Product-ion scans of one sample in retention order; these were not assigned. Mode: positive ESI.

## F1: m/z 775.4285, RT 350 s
-----
341.2649 (1000)
421.2214 (559)
342.2633 (264)
422.2164 (123)
773.4722 (94)
319.2747 (90)
252.9792 (81)
421.3235 (81)
348.2600 (80)
381.2142 (80)
-----

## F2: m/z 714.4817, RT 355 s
-----
363.3093 (1000)
272.2216 (982)
90.0547 (338)
364.3121 (303)
195.1208 (194)
273.2228 (191)
443.2654 (97)
133.0846 (80)
177.1111 (57)
227.2030 (47)
-----

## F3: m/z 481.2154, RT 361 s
-----
481.2154 (1000)
401.2665 (380)
243.1606 (318)
419.2789 (302)
227.2017 (286)
339.2786 (267)
341.2650 (240)
259.1845 (221)
331.2180 (219)
241.1454 (196)
-----

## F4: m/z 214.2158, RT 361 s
-----
214.2177 (1000)
168.1261 (157)
151.0726 (82)
154.0435 (77)
197.1104 (67)
97.0980 (36)
-----

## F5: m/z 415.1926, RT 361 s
-----
369.1568 (1000)
136.9197 (775)
370.1661 (537)
387.1690 (442)
399.2206 (403)
136.9473 (377)
227.1968 (372)
172.9407 (368)
154.9271 (303)
351.1684 (303)
-----

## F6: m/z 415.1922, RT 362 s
-----
369.1619 (1000)
185.0888 (609)
136.9185 (512)
190.9512 (411)
370.1613 (401)
387.1755 (374)
107.0711 (303)
169.0966 (269)
333.1768 (269)
253.0840 (236)
-----

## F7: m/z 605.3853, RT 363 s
-----
605.3847 (1000)
228.2020 (39)
329.1865 (35)
385.2175 (35)
202.1689 (34)
313.0261 (32)
256.1831 (32)
171.1007 (29)
228.1313 (29)
307.2533 (28)
-----

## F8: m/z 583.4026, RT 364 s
-----
227.1979 (1000)
583.3975 (470)
177.1073 (188)
133.0840 (177)
228.2025 (150)
145.0940 (109)
307.2617 (95)
433.3195 (95)
183.1848 (93)
206.7594 (91)
-----

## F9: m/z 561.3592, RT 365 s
-----
561.3599 (1000)
335.1607 (47)
87.0457 (32)
370.2470 (31)
216.9112 (27)
271.1787 (27)
195.1033 (25)
186.1428 (25)
257.1595 (25)
313.2617 (24)
-----

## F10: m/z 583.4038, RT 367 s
-----
227.1985 (1000)
583.4106 (302)
228.2039 (181)
133.0832 (174)
145.0841 (146)
246.0712 (104)
177.1255 (87)
225.1653 (86)
231.1193 (84)
139.1169 (82)
-----

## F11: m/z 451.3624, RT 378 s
-----
348.3108 (1000)
89.0584 (518)
169.0940 (439)
134.0871 (427)
133.0808 (402)
99.1181 (396)
331.6705 (390)
349.3343 (384)
423.6613 (384)
392.2843 (360)
-----

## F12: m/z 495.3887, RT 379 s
-----
133.0846 (1000)
495.3832 (613)
178.1139 (491)
177.1115 (487)
113.1312 (461)
195.1165 (461)
221.1389 (417)
257.2523 (404)
184.1170 (387)
183.1365 (348)
-----

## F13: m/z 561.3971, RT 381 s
-----
561.3970 (1000)
133.0817 (141)
177.1073 (118)
549.8596 (86)
276.1414 (84)
187.1533 (80)
89.0595 (78)
333.2169 (76)
227.1999 (75)
219.0952 (74)
-----

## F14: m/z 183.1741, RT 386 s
-----
183.1773 (1000)
85.1015 (662)
97.9716 (571)
125.9954 (571)
93.0722 (526)
106.0635 (519)
153.9671 (474)
99.0786 (406)
137.0986 (406)
95.0838 (391)
-----

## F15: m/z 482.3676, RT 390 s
-----
227.1992 (1000)
400.3119 (201)
465.3408 (194)
399.3034 (163)
228.2020 (132)
482.3631 (123)
466.3568 (59)
133.0818 (54)
350.2995 (52)
151.0482 (47)
-----

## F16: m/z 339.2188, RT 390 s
-----
85.1022 (1000)
86.1049 (577)
197.2198 (400)
296.2878 (385)
113.1319 (362)
287.1566 (327)
107.0835 (277)
103.0532 (273)
141.0888 (269)
141.1677 (265)
-----

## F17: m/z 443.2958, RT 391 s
-----
443.2955 (1000)
103.0468 (126)
441.2460 (56)
104.0449 (37)
191.9122 (37)
283.2522 (36)
109.1088 (35)
288.1511 (35)
210.1202 (34)
134.1239 (33)
-----

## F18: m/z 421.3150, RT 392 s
-----
227.1975 (1000)
419.2571 (374)
318.7745 (332)
385.2799 (324)
142.8296 (307)
233.2823 (295)
228.2273 (291)
290.3622 (270)
134.0917 (266)
160.1299 (266)
-----

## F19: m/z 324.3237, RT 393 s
-----
324.3258 (1000)
284.2634 (248)
251.2435 (245)
195.1754 (238)
232.2177 (220)
284.3036 (213)
289.2115 (199)
109.1046 (195)
259.1985 (177)
111.1217 (170)
-----

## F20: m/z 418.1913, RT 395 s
-----
395.1834 (1000)
377.1617 (969)
413.1920 (747)
283.2585 (611)
413.1780 (550)
269.1792 (397)
315.2220 (393)
416.3494 (367)
333.2409 (349)
416.3803 (306)
-----

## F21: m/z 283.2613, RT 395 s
-----
113.0600 (1000)
209.1806 (900)
93.0721 (888)
115.0761 (875)
135.1093 (851)
261.1480 (825)
185.1540 (800)
95.0847 (725)
249.1461 (713)
153.1277 (663)
-----

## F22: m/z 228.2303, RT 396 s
-----
228.2292 (1000)
119.0861 (215)
200.1274 (215)
207.1309 (215)
115.0684 (202)
211.2019 (202)
100.1159 (192)
112.0477 (192)
109.0983 (189)
135.1155 (182)
-----

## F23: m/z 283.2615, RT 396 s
-----
265.2735 (1000)
109.1025 (854)
97.1039 (792)
135.1248 (780)
123.1199 (732)
195.1725 (732)
255.1307 (732)
93.0663 (720)
115.0748 (683)
244.1850 (683)
-----

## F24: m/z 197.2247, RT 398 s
-----
99.1161 (1000)
195.0728 (984)
97.0686 (828)
137.0613 (234)
-----

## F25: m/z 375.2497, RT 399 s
-----
375.2484 (1000)
85.1001 (432)
169.1986 (210)
227.1954 (204)
196.0735 (182)
99.1121 (179)
196.1264 (161)
269.2377 (158)
235.0923 (155)
353.1857 (152)
-----

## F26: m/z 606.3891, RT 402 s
-----
526.4313 (1000)
509.3894 (490)
324.2964 (413)
430.6999 (362)
604.4247 (362)
89.0636 (332)
87.9887 (327)
163.1046 (327)
225.0345 (327)
199.1224 (316)
-----

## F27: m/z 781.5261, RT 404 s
-----
781.5250 (1000)
107.0681 (428)
303.2857 (259)
320.3141 (188)
383.2453 (139)
702.5377 (135)
704.5525 (117)
703.5317 (113)
401.2606 (103)
419.1966 (87)
-----

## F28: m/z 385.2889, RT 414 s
-----
385.2874 (1000)
177.1440 (128)
181.1964 (116)
366.3725 (113)
291.2162 (109)
383.3311 (102)
107.0697 (101)
122.9127 (99)
203.1705 (99)
315.6868 (96)
-----

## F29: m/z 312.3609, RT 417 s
-----
312.3633 (1000)
76.0412 (112)
137.1288 (62)
97.1057 (57)
95.0869 (56)
75.9752 (53)
221.2215 (50)
295.1477 (49)
268.2535 (47)
97.0646 (44)
-----

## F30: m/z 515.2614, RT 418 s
-----
515.2601 (1000)
435.3645 (333)
133.0835 (132)
89.0615 (88)
437.3848 (86)
239.1501 (70)
177.1099 (68)
411.2987 (52)
285.2864 (49)
414.7677 (48)
-----

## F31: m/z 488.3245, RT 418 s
-----
391.3417 (1000)
392.3431 (336)
408.3727 (192)
195.1286 (169)
133.0878 (162)
89.0615 (131)
255.2233 (130)
256.2346 (112)
353.3199 (109)
118.0904 (93)
-----

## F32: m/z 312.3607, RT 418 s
-----
312.3618 (1000)
222.2337 (62)
76.0376 (60)
209.0897 (56)
229.0778 (50)
297.2550 (47)
275.2332 (46)
277.2883 (44)
254.2171 (44)
297.3236 (43)
-----

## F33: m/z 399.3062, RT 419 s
-----
399.3069 (1000)
296.2967 (148)
397.1999 (148)
268.1915 (82)
239.2802 (78)
226.2195 (76)
263.8082 (74)
142.9316 (71)
97.1057 (68)
397.2566 (68)
-----

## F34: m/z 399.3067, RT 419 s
-----
399.3074 (1000)
296.2976 (103)
296.3515 (75)
141.0910 (72)
193.1975 (71)
321.2886 (67)
147.1161 (65)
311.2734 (63)
199.1709 (59)
386.2324 (59)
-----

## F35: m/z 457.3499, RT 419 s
-----
455.3005 (1000)
457.3475 (774)
326.2999 (180)
125.0576 (56)
455.3708 (54)
423.1784 (50)
454.8153 (49)
229.1592 (47)
184.1330 (46)
87.0438 (46)
-----

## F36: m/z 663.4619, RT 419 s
-----
663.4641 (1000)
481.2572 (75)
177.1123 (70)
492.3801 (67)
107.0854 (65)
419.1722 (62)
233.0788 (58)
473.3378 (55)
477.3534 (55)
195.1254 (53)
-----

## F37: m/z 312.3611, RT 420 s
-----
312.3592 (1000)
310.3096 (123)
203.1678 (97)
120.0927 (96)
224.0749 (93)
121.0991 (85)
97.1077 (80)
296.1252 (80)
202.2394 (78)
151.0090 (77)
-----

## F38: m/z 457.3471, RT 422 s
-----
457.3479 (1000)
455.2952 (364)
326.3042 (60)
327.3078 (36)
191.9890 (30)
407.1350 (29)
275.1133 (28)
387.4792 (27)
283.2852 (27)
125.0597 (27)
-----

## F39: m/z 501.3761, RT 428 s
-----
501.3721 (1000)
226.2077 (123)
499.3611 (93)
247.2204 (82)
149.1364 (80)
406.3499 (80)
95.0851 (79)
300.1585 (77)
100.1101 (75)
390.7542 (75)
-----

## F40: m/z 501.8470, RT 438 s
-----
499.3778 (1000)
133.0822 (788)
501.8492 (582)
441.2142 (564)
461.3502 (509)
210.1027 (461)
89.0583 (430)
177.1044 (418)
300.2615 (418)
203.1237 (412)
-----

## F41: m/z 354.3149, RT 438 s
-----
354.3141 (1000)
313.2894 (518)
90.0504 (502)
331.3043 (399)
127.0976 (324)
236.0135 (281)
141.1122 (277)
331.3573 (277)
229.0507 (273)
113.0797 (269)
-----

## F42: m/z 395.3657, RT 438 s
-----
395.3676 (1000)
159.1090 (300)
317.3045 (182)
162.1384 (168)
187.0224 (151)
353.2639 (149)
327.1695 (139)
131.0825 (135)
173.0432 (135)
289.2790 (130)
-----

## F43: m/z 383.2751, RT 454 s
-----
383.2770 (1000)
367.3363 (56)
151.1776 (42)
375.0783 (41)
175.1521 (38)
90.0271 (35)
233.0788 (35)
311.3892 (34)
126.0644 (34)
363.3332 (34)
-----

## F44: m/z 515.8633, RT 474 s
-----
245.1390 (1000)
419.3660 (914)
507.3327 (572)
254.1385 (567)
227.1222 (487)
314.2763 (487)
344.2315 (428)
514.3600 (396)
188.1007 (385)
313.3209 (385)
-----

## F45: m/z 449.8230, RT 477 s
-----
254.1543 (1000)
441.3065 (985)
329.1833 (785)
166.0910 (637)
232.1339 (607)
210.1080 (563)
447.3894 (541)
442.3120 (526)
285.1594 (519)
330.2363 (519)
-----

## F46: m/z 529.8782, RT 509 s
-----
144.0731 (1000)
527.3600 (992)
521.8722 (866)
527.3916 (724)
528.3412 (672)
133.9766 (597)
232.1330 (589)
395.7289 (589)
380.7941 (567)
210.1115 (560)
-----

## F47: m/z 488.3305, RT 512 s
-----
488.3338 (1000)
233.1172 (741)
485.3438 (524)
486.3740 (500)
121.0991 (464)
486.2064 (440)
232.1177 (422)
235.1274 (380)
102.0647 (367)
101.0626 (355)
-----

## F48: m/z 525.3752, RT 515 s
-----
525.3758 (1000)
508.4662 (482)
523.4041 (263)
413.2511 (224)
522.0096 (215)
103.0713 (210)
302.1453 (210)
313.2616 (198)
119.0884 (195)
228.2392 (193)
-----

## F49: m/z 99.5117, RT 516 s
-----
97.0081 (1000)
88.0071 (917)
99.5104 (750)
-----

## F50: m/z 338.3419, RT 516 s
-----
338.3377 (1000)
321.3195 (435)
247.2513 (353)
275.2628 (333)
257.2371 (309)
97.0998 (304)
109.1006 (304)
212.1998 (304)
139.1122 (300)
100.0763 (290)
-----

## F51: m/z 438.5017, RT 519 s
-----
438.5039 (1000)
167.8015 (109)
243.9525 (86)
109.0653 (77)
326.3290 (77)
98.0602 (76)
389.7058 (74)
193.1148 (72)
155.1410 (69)
383.0591 (69)
-----

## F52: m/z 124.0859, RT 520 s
-----
124.0873 (1000)
124.0372 (188)
123.9841 (67)
123.9642 (19)
-----

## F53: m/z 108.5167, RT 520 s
-----
108.5200 (1000)
87.0031 (928)
98.5075 (884)
78.4151 (87)
-----

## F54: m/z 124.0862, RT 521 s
-----
124.0866 (1000)
123.0912 (163)
124.0384 (120)
123.0673 (77)
123.1136 (65)
-----

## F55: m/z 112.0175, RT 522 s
-----
100.0141 (1000)
88.0054 (487)
89.0003 (459)
106.0616 (453)
109.0176 (419)
97.0099 (399)
107.0116 (378)
109.9390 (344)
101.9484 (277)
101.9785 (155)
-----

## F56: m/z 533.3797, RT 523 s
-----
533.3792 (1000)
227.2033 (280)
97.0999 (178)
279.1638 (171)
141.0533 (151)
491.1855 (149)
531.8668 (149)
309.8196 (140)
530.8398 (140)
177.1150 (135)
-----

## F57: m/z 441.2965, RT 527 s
-----
441.3026 (1000)
438.4973 (166)
315.1575 (111)
439.5025 (97)
439.3025 (88)
328.3900 (82)
214.2698 (79)
171.0105 (75)
184.8866 (75)
162.0981 (73)
-----

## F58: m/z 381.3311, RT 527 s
-----
261.1933 (1000)
342.3761 (941)
156.1404 (897)
233.2217 (882)
184.8893 (809)
174.1514 (779)
269.0520 (779)
303.8654 (765)
120.9855 (750)
343.2374 (706)
-----

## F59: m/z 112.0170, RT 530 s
-----
106.0141 (1000)
97.0096 (949)
101.0089 (931)
109.0214 (862)
100.0124 (845)
99.0090 (759)
100.8751 (379)
106.9783 (345)
100.9050 (276)
-----

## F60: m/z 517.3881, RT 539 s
-----
517.3880 (1000)
515.3461 (379)
233.1109 (375)
234.1194 (286)
235.1210 (191)
515.4417 (186)
253.0683 (165)
128.9602 (160)
135.0095 (148)
349.2519 (143)
-----

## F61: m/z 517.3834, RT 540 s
-----
517.3821 (1000)
515.3472 (449)
233.1132 (409)
499.4017 (220)
100.1361 (214)
493.8730 (207)
235.1261 (204)
329.8183 (198)
101.0691 (195)
171.1399 (192)
-----

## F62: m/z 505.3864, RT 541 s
-----
505.3833 (1000)
306.2755 (314)
115.0836 (276)
403.9019 (272)
461.2617 (264)
177.1100 (260)
227.2108 (247)
466.1117 (247)
502.8490 (247)
228.0056 (243)
-----

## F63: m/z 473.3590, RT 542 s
-----
473.3567 (1000)
471.3203 (403)
116.0588 (302)
191.1256 (264)
288.0320 (244)
96.0860 (229)
200.9499 (213)
119.0842 (209)
252.8787 (209)
343.0681 (209)
-----

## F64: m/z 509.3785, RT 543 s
-----
509.3755 (1000)
262.2515 (359)
490.4702 (327)
507.3962 (317)
441.2852 (270)
493.4005 (241)
506.4203 (213)
256.9826 (194)
487.7820 (190)
211.1908 (187)
-----

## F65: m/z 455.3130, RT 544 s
-----
455.3170 (1000)
453.3557 (408)
453.5086 (361)
347.7188 (209)
452.5237 (199)
452.5063 (191)
125.0709 (186)
382.8370 (186)
201.1197 (170)
90.9783 (165)
-----

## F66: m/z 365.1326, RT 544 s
-----
365.1343 (1000)
226.9547 (511)
196.9680 (299)
227.9600 (286)
303.8547 (281)
184.8920 (260)
89.0639 (255)
291.1654 (251)
211.0258 (247)
93.0682 (242)
-----

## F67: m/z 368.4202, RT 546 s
-----
368.4242 (1000)
366.3848 (344)
324.3232 (283)
109.1026 (207)
157.0185 (207)
301.1754 (207)
147.0680 (204)
329.2154 (204)
179.1713 (201)
141.0935 (198)
-----

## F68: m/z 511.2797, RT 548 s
-----
142.9377 (1000)
508.5688 (342)
511.2737 (327)
236.2352 (263)
491.4807 (257)
191.1808 (200)
318.7957 (196)
267.2748 (162)
160.9484 (146)
186.1346 (146)
-----

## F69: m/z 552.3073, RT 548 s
-----
142.9369 (1000)
550.6308 (279)
511.2828 (275)
529.2917 (195)
144.9284 (186)
549.4029 (171)
395.3642 (164)
512.2966 (145)
177.1255 (141)
549.4390 (134)
-----

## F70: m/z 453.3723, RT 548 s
-----
453.3751 (1000)
393.3534 (872)
203.1753 (763)
199.1509 (515)
137.1313 (503)
244.2206 (416)
138.1349 (405)
189.1579 (376)
179.1780 (365)
247.1827 (328)
-----

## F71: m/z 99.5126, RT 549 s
-----
99.5103 (1000)
97.0098 (548)
-----

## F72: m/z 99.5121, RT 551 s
-----
99.5133 (1000)
97.0105 (877)
91.0106 (623)
88.0038 (485)
97.2057 (115)
-----

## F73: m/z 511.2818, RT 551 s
-----
142.9386 (1000)
254.2501 (365)
469.3272 (319)
511.2853 (249)
509.5722 (209)
471.0983 (207)
470.3479 (186)
160.9484 (161)
109.1047 (158)
203.1764 (156)
-----

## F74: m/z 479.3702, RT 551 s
-----
479.3720 (1000)
237.2308 (236)
204.0614 (217)
90.9840 (203)
477.2320 (200)
337.8082 (181)
433.3271 (175)
199.1615 (172)
217.1924 (169)
424.3735 (169)
-----

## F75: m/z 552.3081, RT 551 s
-----
142.9382 (1000)
550.6191 (438)
511.2804 (425)
308.2903 (224)
226.2150 (193)
529.2765 (186)
537.0042 (177)
538.0273 (172)
550.4070 (172)
549.6155 (159)
-----

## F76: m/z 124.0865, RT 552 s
-----
124.0864 (1000)
76.0967 (96)
-----

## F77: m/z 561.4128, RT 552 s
-----
561.4104 (1000)
559.3892 (153)
559.5225 (75)
226.9458 (71)
559.3019 (70)
559.4841 (66)
309.3549 (60)
163.1452 (59)
191.1064 (59)
183.1662 (59)
-----

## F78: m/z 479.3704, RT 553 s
-----
479.3694 (1000)
98.9876 (209)
146.0934 (184)
477.5163 (184)
185.1652 (182)
439.1320 (165)
439.4820 (162)
435.4531 (148)
363.8341 (145)
420.8065 (145)
-----

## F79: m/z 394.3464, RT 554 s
-----
394.3448 (1000)
117.0711 (258)
195.1257 (244)
159.1130 (240)
158.9635 (236)
133.0832 (233)
191.1833 (233)
127.1472 (229)
226.9501 (222)
247.2331 (211)
-----

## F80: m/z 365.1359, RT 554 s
-----
365.1334 (1000)
226.9533 (320)
296.8616 (260)
151.0947 (222)
190.1101 (199)
243.0128 (168)
104.0709 (165)
160.0345 (165)
199.0046 (165)
254.9313 (165)
-----

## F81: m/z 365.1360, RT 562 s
-----
365.1374 (1000)
306.0421 (371)
189.1328 (348)
158.9680 (339)
261.0359 (267)
226.9601 (253)
363.1668 (249)
202.1633 (244)
159.1354 (235)
292.8847 (231)
-----

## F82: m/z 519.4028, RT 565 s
-----
519.4028 (1000)
263.1604 (995)
517.3718 (353)
264.1629 (306)
195.1564 (202)
461.1935 (183)
211.9167 (175)
137.8587 (169)
250.2423 (167)
506.1102 (161)
-----

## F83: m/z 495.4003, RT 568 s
-----
495.3955 (1000)
493.3693 (328)
298.8759 (302)
107.0878 (281)
309.8274 (255)
311.1304 (255)
90.9766 (251)
435.2627 (247)
180.1069 (243)
213.0005 (238)
-----

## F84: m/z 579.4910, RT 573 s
-----
579.4941 (1000)
575.6824 (199)
398.3195 (177)
577.4620 (174)
330.2514 (163)
576.4733 (163)
561.4896 (143)
186.9057 (139)
518.4146 (136)
564.5414 (136)
-----

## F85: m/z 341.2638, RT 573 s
-----
341.2671 (1000)
240.2316 (567)
101.0631 (374)
123.9398 (337)
98.9618 (300)
260.0508 (289)
339.0970 (289)
190.1702 (283)
216.9201 (267)
259.0451 (257)
-----

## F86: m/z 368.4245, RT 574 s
-----
368.4261 (1000)
161.9918 (219)
233.0213 (194)
182.0244 (191)
97.1078 (182)
259.9258 (170)
280.1560 (170)
234.0116 (161)
300.8684 (161)
125.0844 (148)
-----

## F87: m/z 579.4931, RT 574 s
-----
579.4938 (1000)
349.2646 (136)
218.9096 (100)
226.9557 (92)
554.6940 (89)
190.0139 (88)
325.2202 (88)
298.3564 (86)
440.3945 (86)
347.2484 (85)
-----

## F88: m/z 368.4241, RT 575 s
-----
368.4208 (1000)
325.3216 (266)
229.9152 (263)
324.3299 (233)
80.9471 (194)
184.8837 (188)
251.2341 (185)
128.9511 (176)
322.3193 (155)
233.0333 (152)
-----

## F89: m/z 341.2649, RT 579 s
-----
341.2673 (1000)
240.2256 (418)
252.9071 (281)
134.9980 (240)
297.3001 (224)
328.8117 (217)
252.0984 (213)
298.1988 (209)
339.1689 (205)
253.2549 (182)
-----

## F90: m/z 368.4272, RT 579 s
-----
368.4263 (1000)
324.3191 (293)
158.9299 (194)
107.9843 (188)
90.9803 (185)
83.0623 (177)
198.8559 (167)
320.8474 (159)
184.8858 (156)
167.0325 (153)
-----

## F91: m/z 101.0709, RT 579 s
-----
101.0691 (1000)
89.0022 (352)
-----

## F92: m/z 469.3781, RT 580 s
-----
466.5262 (1000)
467.5355 (693)
469.3782 (391)
218.0308 (256)
301.1301 (244)
140.0657 (240)
173.1163 (235)
289.1707 (227)
411.1561 (227)
172.1161 (219)
-----

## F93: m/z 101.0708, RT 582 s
-----
101.0699 (1000)
100.9570 (431)
101.1068 (269)
-----

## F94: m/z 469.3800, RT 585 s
-----
469.3800 (1000)
466.5298 (761)
172.1189 (727)
467.5334 (602)
117.0946 (409)
90.9783 (386)
281.7253 (386)
88.9196 (352)
136.9752 (330)
173.1192 (330)
-----

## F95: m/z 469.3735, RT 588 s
-----
469.3769 (1000)
466.5278 (786)
467.3791 (472)
132.9776 (335)
453.6927 (305)
301.2753 (296)
109.1026 (283)
467.3152 (266)
401.0297 (262)
466.4327 (249)
-----

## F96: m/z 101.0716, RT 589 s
-----
101.0704 (1000)
-----

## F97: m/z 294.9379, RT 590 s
-----
226.9542 (1000)
90.9767 (271)
158.9639 (259)
179.0706 (165)
98.9146 (154)
226.9833 (148)
238.1109 (140)
229.0004 (131)
156.9839 (122)
97.8656 (105)
-----

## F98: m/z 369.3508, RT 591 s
-----
147.1170 (1000)
324.3191 (827)
287.2617 (683)
90.9786 (644)
197.0635 (625)
135.1107 (615)
324.7910 (606)
189.1769 (586)
233.2236 (577)
351.3771 (567)
-----

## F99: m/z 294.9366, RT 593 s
-----
226.9490 (1000)
158.9626 (863)
253.0867 (305)
219.1682 (244)
90.9761 (237)
195.1030 (198)
227.9528 (164)
225.0637 (141)
228.1129 (134)
228.2420 (57)
-----

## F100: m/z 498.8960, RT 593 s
-----
226.9493 (1000)
158.9609 (592)
362.9111 (349)
452.4818 (329)
227.0093 (322)
101.0729 (282)
227.9508 (278)
243.1764 (247)
187.0875 (243)
90.9744 (220)
-----

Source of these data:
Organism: Homo sapiens
Instrument: maXis
Study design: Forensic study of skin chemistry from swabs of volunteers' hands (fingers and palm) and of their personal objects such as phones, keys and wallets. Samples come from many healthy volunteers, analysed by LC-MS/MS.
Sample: material: skin swab, ring finger; clinical group: healthy; method: C18 reverse phase, ESI positive, maXis Impact HD; extract: ethanol-water (1:1)
Study: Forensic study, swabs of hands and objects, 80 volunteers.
